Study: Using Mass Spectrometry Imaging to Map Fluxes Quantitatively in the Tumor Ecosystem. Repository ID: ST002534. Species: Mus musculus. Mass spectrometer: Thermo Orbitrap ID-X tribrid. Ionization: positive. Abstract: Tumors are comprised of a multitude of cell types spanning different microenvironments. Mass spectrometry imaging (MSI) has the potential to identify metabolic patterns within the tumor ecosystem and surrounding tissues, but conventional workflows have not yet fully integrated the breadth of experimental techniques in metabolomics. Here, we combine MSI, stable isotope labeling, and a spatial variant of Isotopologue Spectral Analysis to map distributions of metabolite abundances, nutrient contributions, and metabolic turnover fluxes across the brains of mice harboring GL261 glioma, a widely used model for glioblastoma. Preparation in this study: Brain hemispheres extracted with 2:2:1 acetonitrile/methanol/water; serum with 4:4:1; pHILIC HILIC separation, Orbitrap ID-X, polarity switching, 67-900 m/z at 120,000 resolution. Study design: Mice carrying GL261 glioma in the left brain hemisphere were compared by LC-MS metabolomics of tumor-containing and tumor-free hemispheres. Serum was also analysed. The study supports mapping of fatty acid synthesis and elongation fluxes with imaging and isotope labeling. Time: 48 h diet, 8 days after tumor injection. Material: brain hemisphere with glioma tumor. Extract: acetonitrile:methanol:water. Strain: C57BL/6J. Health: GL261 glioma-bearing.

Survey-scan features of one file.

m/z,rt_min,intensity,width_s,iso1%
121.086,2.82,1.2e4,21,-
83.060,2.82,8.7e3,9,-
227.125,2.85,1.4e4,9,-
132.056,2.85,1.2e4,21,-
837.547,2.85,1.1e4,30,-
89.060,2.85,1.0e4,39,-
325.154,2.85,9.7e3,11,-
772.625,2.85,8.3e3,23,-
86.060,2.85,5.3e3,17,-
80.049,2.88,4.5e4,43,-
88.112,2.88,1.0e4,25,-
158.154,2.88,7.9e3,9,-
108.068,2.88,6.8e3,15,-
206.154,2.88,6.7e3,21,-
212.092,2.91,3.5e4,18,-
137.046,2.91,2.6e4,11,-
194.085,2.91,2.4e4,21,-
83.060,2.91,9.8e3,15,-
123.080,2.91,9.8e3,11,-
360.362,2.91,5.6e3,21,-
239.149,2.91,3.8e3,23,-
105.040,2.91,3.2e3,17,-
210.134,2.94,2.5e4,21,15
126.066,2.94,1.8e4,11,-
107.060,2.94,5.7e3,9,-
95.060,2.94,5.1e3,13,-
75.010,2.94,3.9e3,36,-
758.569,2.94,3.7e3,25,-
400.244,2.94,3.1e3,13,-
90.055,2.94,2.8e3,11,-
137.045,2.98,7.6e4,8,-
724.528,2.98,5.1e3,34,-
179.048,2.98,4.2e3,13,-
332.185,2.98,4.0e3,13,-
240.142,2.98,3.7e3,15,-
336.080,2.98,3.5e3,15,-
212.092,3.01,5.5e4,11,-
130.159,3.01,2.1e4,30,-
276.180,3.01,1.8e4,25,-
274.165,3.01,7.9e3,19,-
103.075,3.01,7.8e3,15,-
366.152,3.01,5.3e3,13,-
117.032,3.01,4.7e3,51,-
765.602,3.01,4.3e3,23,-
733.612,3.01,3.5e3,17,-
224.164,3.01,3.1e3,17,-
97.065,3.01,3.0e3,15,-
373.950,3.01,2.9e3,17,-
214.099,3.01,2.8e3,13,-
125.107,3.01,2.8e3,17,-
158.154,3.04,1.0e4,11,-
123.080,3.04,8.5e3,15,-
93.045,3.04,8.3e3,13,-
74.060,3.04,8.3e3,13,-
80.045,3.04,7.8e3,10,-
90.021,3.04,6.8e3,15,-
333.334,3.04,6.8e3,49,-
169.082,3.04,6.7e3,11,-
123.964,3.04,6.6e3,8,-
469.938,3.04,5.9e3,19,-
729.590,3.04,5.5e3,23,-
809.582,3.04,5.1e3,41,-
415.211,3.04,4.6e3,21,-
282.201,3.04,4.5e3,15,-
80.024,3.04,4.4e3,15,-
145.985,3.04,3.3e3,13,-
667.589,3.04,3.2e3,13,-
253.093,3.04,2.7e3,11,-
180.102,3.04,2.7e3,15,-
166.072,3.07,4.4e4,15,-
93.040,3.07,3.2e4,30,-
146.980,3.07,3.1e4,25,-
276.109,3.07,6.5e3,15,-
118.065,3.07,6.1e3,23,-
128.070,3.07,4.7e3,10,-
770.618,3.07,4.5e3,43,-
451.927,3.07,4.1e3,17,-
257.149,3.07,3.8e3,15,-
235.913,3.07,3.6e3,25,-
391.961,3.07,3.4e3,17,-
138.091,3.10,2.2e4,40,-
138.047,3.10,2.2e4,17,-
330.060,3.10,2.1e4,19,-
114.091,3.10,1.6e4,30,-
167.076,3.10,1.3e4,15,-
335.077,3.10,1.2e4,17,-
100.076,3.10,9.9e3,15,-
168.079,3.10,9.2e3,11,-
89.060,3.10,9.2e3,19,-
113.034,3.10,9.1e3,11,-
271.092,3.10,9.1e3,13,-
736.576,3.10,8.9e3,28,-
218.135,3.10,8.7e3,21,-
74.096,3.10,6.2e3,17,-
169.082,3.10,5.5e3,8,-
787.604,3.10,5.2e3,23,-
204.123,3.10,5.1e3,11,-
110.071,3.10,4.7e3,9,-
790.622,3.10,4.4e3,23,62
652.570,3.10,4.4e3,19,-
